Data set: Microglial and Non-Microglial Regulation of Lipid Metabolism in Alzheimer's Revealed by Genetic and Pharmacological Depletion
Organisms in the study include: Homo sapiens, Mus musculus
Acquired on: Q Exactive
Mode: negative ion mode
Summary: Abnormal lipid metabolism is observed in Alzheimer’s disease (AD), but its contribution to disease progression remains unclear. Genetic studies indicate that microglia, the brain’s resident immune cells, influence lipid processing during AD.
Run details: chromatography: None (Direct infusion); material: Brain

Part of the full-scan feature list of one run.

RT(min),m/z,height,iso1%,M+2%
0.30,800.562,9.2e4,-,-
0.30,803.467,9.1e4,-,-
0.30,715.565,9.0e4,-,-
0.30,836.469,8.7e4,-,-
0.30,754.548,7.2e4,-,-
0.30,629.373,7.1e4,-,-
0.30,807.569,7.0e4,-,-
0.30,872.515,6.3e4,-,-
0.30,650.400,4.8e4,-,-
0.31,832.542,8.2e4,-,-
0.31,776.398,7.7e4,-,-
0.31,874.485,7.4e4,-,-
0.31,759.470,7.2e4,-,-
0.31,886.504,6.6e4,-,-
0.31,843.590,6.3e4,-,-
0.31,732.551,6.0e4,-,-
0.31,509.373,5.9e4,-,-
0.31,904.650,5.5e4,-,-
0.31,821.606,5.4e4,-,-
0.32,781.473,8.7e4,-,-
0.32,970.917,8.0e4,-,-
0.32,850.489,8.0e4,-,-
0.32,820.462,8.0e4,-,-
0.32,958.916,7.9e4,-,-
0.32,830.624,7.8e4,-,-
0.32,673.477,7.6e4,-,-
0.32,783.529,7.5e4,-,-
0.32,931.551,7.2e4,-,-
0.33,628.380,9.3e4,-,-
0.33,851.570,8.8e4,-,-
0.33,827.555,8.2e4,-,-
0.33,776.495,7.3e4,-,-
0.33,753.558,5.8e4,-,-
0.34,588.953,7.0e4,-,-
0.34,620.942,6.3e4,-,-
0.36,709.940,9.3e4,-,-
0.36,574.105,6.3e4,-,-
0.37,759.937,5.4e4,-,-
0.37,835.573,4.7e4,-,-
0.37,629.095,9.5e4,-,-
0.37,833.642,9.1e4,-,-
0.37,881.536,8.6e4,-,-
0.37,526.954,7.7e4,-,-
0.37,744.411,7.3e4,-,-
0.37,736.437,7.2e4,-,-
0.38,820.602,9.6e4,-,-
0.38,942.922,8.8e4,-,-
0.38,704.941,8.0e4,-,-
0.38,626.525,7.5e4,-,-
0.38,908.920,7.2e4,-,-
0.38,893.580,6.8e4,-,-
0.38,922.605,6.5e4,-,-
0.38,626.948,6.5e4,-,-
0.39,807.675,6.9e4,-,-
0.42,576.951,7.7e4,-,-
0.42,820.849,5.7e4,-,-
0.44,681.500,8.2e4,-,-
0.44,902.634,8.1e4,-,-
0.44,903.601,8.0e4,-,-
0.44,918.592,7.9e4,-,-
0.44,855.519,7.8e4,-,-
0.44,655.504,7.7e4,-,-
0.44,501.963,6.8e4,-,-
0.44,875.924,6.6e4,-,-
0.44,847.502,6.0e4,-,-
0.44,815.722,5.8e4,-,-
0.44,567.443,5.3e4,-,-
0.44,894.573,9.6e4,-,-
0.44,880.613,9.0e4,-,-
0.44,701.509,7.4e4,-,-
0.44,814.514,7.1e4,-,-
0.44,850.517,6.7e4,-,-
0.44,878.635,6.7e4,-,-
0.44,868.539,6.1e4,-,-
0.44,741.500,5.8e4,-,-
0.44,568.265,5.7e4,-,-
0.45,781.556,9.1e4,-,-
0.45,925.921,7.8e4,-,-
0.45,874.649,7.2e4,-,-
0.45,509.373,6.4e4,-,-
0.46,838.537,6.8e4,-,-
0.46,913.576,5.0e4,-,-
0.48,873.593,6.2e4,-,-
0.50,759.470,6.7e4,-,-
0.51,696.476,7.7e4,-,-
0.51,879.497,7.7e4,-,-
0.51,628.379,6.4e4,-,-
0.51,753.558,5.3e4,-,-
0.51,808.544,7.9e4,-,-
0.51,858.654,7.3e4,-,-
0.51,903.601,6.9e4,-,-
0.51,825.520,6.8e4,-,-
0.51,877.669,6.5e4,-,-
0.51,604.476,5.7e4,-,-
0.51,588.952,5.3e4,-,-
0.51,565.366,5.0e4,-,-
0.52,626.525,8.9e4,-,-
0.52,864.501,8.3e4,-,-
0.52,845.542,6.7e4,-,-
0.52,830.482,6.5e4,-,-
0.52,654.556,6.4e4,-,-
0.52,557.074,5.6e4,-,-
0.52,879.521,5.2e4,-,-
0.52,776.477,5.1e4,-,-
0.53,865.567,7.6e4,-,-
0.53,886.504,7.3e4,-,-
0.53,803.467,6.7e4,-,-
0.53,874.485,6.2e4,-,-
0.53,917.510,5.7e4,-,-
0.58,604.947,9.0e4,-,-
0.58,760.582,6.8e4,-,-
0.62,741.500,4.8e4,-,-
0.63,946.577,8.0e4,-,-
0.63,874.649,6.9e4,-,-
0.63,565.366,6.3e4,-,-
0.63,753.558,6.0e4,-,-
0.63,916.650,5.8e4,-,-
0.63,819.609,5.7e4,-,-
0.63,868.539,5.5e4,-,-
0.64,916.506,9.5e4,-,-
0.64,881.617,9.3e4,-,-
0.64,760.483,8.7e4,-,-
0.64,770.566,8.1e4,-,-
0.64,769.393,8.0e4,-,-
0.64,758.566,8.0e4,-,-
0.64,855.519,6.9e4,-,-
0.64,921.611,6.7e4,-,-
0.64,838.536,6.4e4,-,-
0.64,770.932,6.3e4,-,-
0.64,780.581,5.3e4,-,-
0.64,818.579,5.9e4,-,-
0.65,776.495,8.6e4,-,-
0.65,918.592,7.1e4,-,-
0.65,873.592,5.9e4,-,-
0.67,872.516,8.1e4,-,-
0.67,604.476,5.1e4,-,-
0.68,673.477,7.8e4,-,-
0.68,875.924,7.7e4,-,-
0.68,968.938,7.4e4,-,-
0.68,746.557,6.9e4,-,-
0.68,824.537,6.1e4,-,-
0.69,892.529,9.2e4,-,-
0.69,826.935,8.6e4,-,-
0.69,701.509,8.0e4,-,-
0.69,776.477,8.0e4,-,-
0.69,973.778,7.9e4,-,-
0.69,741.500,7.4e4,-,-
0.69,850.518,7.4e4,-,-
0.69,874.485,6.3e4,-,-
0.69,568.264,5.2e4,-,-
0.70,807.674,7.7e4,-,-
0.70,851.608,7.1e4,-,-
0.71,806.494,7.7e4,-,-
0.71,628.379,7.4e4,-,-
0.71,780.469,9.7e4,-,-
0.71,786.847,9.7e4,-,-
0.71,772.580,8.9e4,-,-
0.71,830.624,8.4e4,-,-
0.71,632.445,7.8e4,-,-
0.71,870.618,7.7e4,-,-
0.71,808.544,7.2e4,-,-
0.71,864.501,7.1e4,-,-
0.71,814.514,6.3e4,-,-
0.72,861.545,9.2e4,-,-
0.72,829.487,9.2e4,-,-
0.72,793.554,8.9e4,-,-
0.72,633.501,8.7e4,-,-
0.72,506.322,8.6e4,-,-
0.72,769.392,8.6e4,-,-
0.72,809.562,8.5e4,-,-
0.72,751.425,8.2e4,-,-
0.72,588.952,7.9e4,-,-
0.72,825.520,7.6e4,-,-
0.72,681.500,7.4e4,-,-
0.72,857.535,7.4e4,-,-
0.72,925.921,7.0e4,-,-
0.72,672.877,6.4e4,-,-
0.72,760.413,6.4e4,-,-
0.72,732.550,6.2e4,-,-
0.72,913.576,5.6e4,-,-
0.72,815.722,5.3e4,-,-
0.73,832.541,9.5e4,-,-
0.73,738.387,8.0e4,-,-
0.73,651.472,6.5e4,-,-
0.74,565.366,6.2e4,-,-
0.75,620.942,6.9e4,-,-
0.75,976.924,6.0e4,-,-
0.75,918.592,5.9e4,-,-
0.75,807.569,5.7e4,-,-
0.76,599.316,7.8e4,-,-
0.79,730.562,9.6e4,-,-
0.79,820.602,8.2e4,-,-
0.79,868.946,7.6e4,-,-
0.79,819.571,7.4e4,-,-
0.79,889.668,6.8e4,-,-
0.79,558.952,6.5e4,-,-
0.79,851.588,6.0e4,-,-
0.80,626.525,8.8e4,-,-
0.80,770.932,6.7e4,-,-
0.80,830.482,6.5e4,-,-
0.80,701.411,6.3e4,-,-
0.80,759.470,6.3e4,-,-
0.80,843.590,5.8e4,-,-
0.80,696.476,5.2e4,-,-
0.81,814.718,9.1e4,-,-
0.81,676.945,6.8e4,-,-
0.81,953.835,6.6e4,-,-
0.81,921.924,6.6e4,-,-
0.81,684.471,6.1e4,-,-
0.81,916.650,4.9e4,-,-
0.83,872.634,9.1e4,-,-
0.83,531.302,6.7e4,-,-
0.83,820.538,6.7e4,-,-
0.83,725.528,6.3e4,-,-
0.83,806.495,5.4e4,-,-
0.84,808.927,9.4e4,-,-
0.84,894.573,8.2e4,-,-
0.84,865.667,7.2e4,-,-
0.84,783.567,6.6e4,-,-
0.85,673.477,6.4e4,-,-
0.85,760.944,5.5e4,-,-
0.85,898.505,8.5e4,-,-
0.85,672.878,5.7e4,-,-
0.86,893.616,9.0e4,-,-
0.86,845.542,7.4e4,-,-
0.86,779.476,6.7e4,-,-
0.86,877.528,5.9e4,-,-
0.87,904.927,7.0e4,-,-
0.87,818.578,7.0e4,-,-
0.87,567.443,6.0e4,-,-
0.87,976.925,5.4e4,-,-
0.88,685.587,8.2e4,-,-
0.88,874.486,6.3e4,-,-
0.88,800.561,5.8e4,-,-
0.88,741.500,5.7e4,-,-
0.89,746.556,8.9e4,-,-
0.89,876.931,7.8e4,-,-
0.90,532.295,9.5e4,-,-
0.90,793.554,8.8e4,-,-
0.90,776.939,6.3e4,-,-
0.91,808.543,8.1e4,-,-
0.91,628.379,7.1e4,-,-
0.91,506.322,6.5e4,-,-
0.91,843.590,6.4e4,-,-
0.91,913.576,5.7e4,-,-
0.91,851.588,5.5e4,-,-
0.92,784.440,7.9e4,-,-
0.92,820.540,7.2e4,-,-
0.92,565.366,6.4e4,-,-
0.92,629.373,5.9e4,-,-
0.92,795.593,5.4e4,-,-
0.92,500.252,5.3e4,-,-
0.92,568.264,5.3e4,-,-
0.92,604.513,9.0e4,-,-
0.92,925.921,7.8e4,-,-
0.92,850.518,7.0e4,-,-
0.92,832.541,6.9e4,-,-
0.92,878.635,4.8e4,-,-
0.93,754.548,8.3e4,-,-
0.93,718.535,8.1e4,-,-
0.93,590.497,7.9e4,-,-
0.93,701.508,7.7e4,-,-
0.93,760.483,7.1e4,-,-
0.93,779.476,4.2e4,-,-
0.94,932.491,6.3e4,-,-
0.94,855.519,5.2e4,-,-
0.94,688.945,5.0e4,-,-
0.96,579.445,8.9e4,-,-
0.96,770.565,8.0e4,-,-
0.96,760.413,7.3e4,-,-
0.96,851.570,7.0e4,-,-
0.96,531.302,6.6e4,-,-
0.96,680.571,6.6e4,-,-
0.96,953.835,6.5e4,-,-
0.96,656.572,6.3e4,-,-
0.96,877.668,6.1e4,-,-
0.96,944.506,5.9e4,-,-
0.96,841.498,5.7e4,-,-
0.97,809.588,9.4e4,-,-
0.97,599.317,6.5e4,-,-
0.98,737.393,8.8e4,-,-
0.98,881.618,6.4e4,-,-
0.99,750.481,5.4e4,-,-
0.99,759.470,4.8e4,-,-
1.00,754.512,9.5e4,-,-
1.00,845.606,8.4e4,-,-
1.00,783.528,7.3e4,-,-
1.00,568.265,6.8e4,-,-
1.00,629.373,5.7e4,-,-
1.00,870.618,5.5e4,-,-
1.00,529.310,5.1e4,-,-
1.01,776.433,6.7e4,-,-
1.05,851.588,4.3e4,-,-
1.05,758.566,6.0e4,-,-
1.06,851.609,7.9e4,-,-
1.06,890.680,6.1e4,-,-
1.07,880.607,9.7e4,-,-
1.07,807.674,9.7e4,-,-
1.07,958.916,9.0e4,-,-
1.07,754.493,8.2e4,-,-
1.07,910.934,6.9e4,-,-
1.07,894.573,6.5e4,-,-
1.07,741.500,5.0e4,-,-
1.07,805.470,4.6e4,-,-
1.08,626.948,9.7e4,-,-
1.08,874.603,9.7e4,-,-
1.08,760.413,9.2e4,-,-
1.08,878.518,9.1e4,-,-
1.08,509.373,8.9e4,-,-
1.08,903.601,8.5e4,-,-
1.08,718.526,8.3e4,-,-
1.08,818.578,8.2e4,-,-
1.08,902.634,8.0e4,-,-
1.08,776.495,8.0e4,-,-
1.08,807.569,7.4e4,-,-
1.08,916.650,7.2e4,-,-
1.08,788.939,6.9e4,-,-
1.08,672.877,6.8e4,-,-
1.08,651.472,6.6e4,-,-
1.08,654.556,6.6e4,-,-
1.08,808.927,6.5e4,-,-
1.08,836.469,6.2e4,-,-
1.08,877.669,6.2e4,-,-
1.08,655.504,6.1e4,-,-
1.08,881.536,6.0e4,-,-
1.08,760.582,5.7e4,-,-
1.08,877.528,5.6e4,-,-
1.09,776.939,9.1e4,-,-
1.09,820.603,8.4e4,-,-
1.09,736.437,7.7e4,-,-
1.09,689.482,7.0e4,-,-
1.09,809.563,5.8e4,-,-
1.09,685.587,5.4e4,-,-
1.10,814.512,8.9e4,-,-
1.10,820.462,8.7e4,-,-
1.10,645.126,8.4e4,-,-
1.10,760.483,7.4e4,-,-
1.10,769.392,5.7e4,-,-
1.10,528.447,4.7e4,-,-
1.11,849.593,4.8e4,-,-
1.14,970.916,9.7e4,-,-
1.14,538.956,6.6e4,-,-
1.15,750.481,5.3e4,-,-
1.15,604.476,5.0e4,-,-
1.16,908.920,9.3e4,-,-
1.16,797.529,7.7e4,-,-
1.16,851.588,5.6e4,-,-
1.17,606.886,7.4e4,-,-
1.17,555.077,5.8e4,-,-
1.17,890.680,5.6e4,-,-
1.17,631.541,5.1e4,-,-
1.17,533.233,4.8e4,-,-
1.17,658.431,4.7e4,-,-
1.18,876.932,8.4e4,-,-
1.18,770.932,8.3e4,-,-
1.18,987.916,6.8e4,-,-
1.18,701.509,6.3e4,-,-
1.18,565.366,6.0e4,-,-
1.18,886.503,4.9e4,-,-
1.19,904.926,8.9e4,-,-
1.19,670.939,6.5e4,-,-
1.19,684.471,5.5e4,-,-
1.19,877.586,5.5e4,-,-
1.19,759.937,8.3e4,-,-
1.19,770.565,5.5e4,-,-
1.20,509.373,8.6e4,-,-
1.20,875.924,8.3e4,-,-
1.20,641.524,7.5e4,-,-
1.20,531.302,7.4e4,-,-
1.20,872.516,7.1e4,-,-
1.20,910.934,6.3e4,-,-
1.20,843.590,5.8e4,-,-
1.20,788.939,5.2e4,-,-
1.21,753.559,6.8e4,-,-
1.21,832.542,6.5e4,-,-
1.22,850.508,5.1e4,-,-
1.23,786.847,9.7e4,-,-
1.23,662.535,8.5e4,-,-
1.23,718.530,8.1e4,-,-
1.23,759.470,7.3e4,-,-
1.23,545.318,7.2e4,-,-
1.23,781.556,7.0e4,-,-
1.23,558.952,6.2e4,-,-
1.24,715.563,9.6e4,-,-
1.24,806.494,8.6e4,-,-
1.24,858.923,7.8e4,-,-
1.24,590.497,6.8e4,-,-
1.24,820.539,4.8e4,-,-
1.25,696.476,6.8e4,-,-
1.25,793.434,5.0e4,-,-
1.26,859.622,7.8e4,-,-
1.26,504.954,6.3e4,-,-
1.26,754.512,6.3e4,-,-
1.26,643.444,6.1e4,-,-
1.26,918.592,5.2e4,-,-
1.26,865.567,4.7e4,-,-
1.26,834.574,9.1e4,-,-
1.26,593.447,6.0e4,-,-
1.26,874.649,5.9e4,-,-
1.26,776.477,5.6e4,-,-
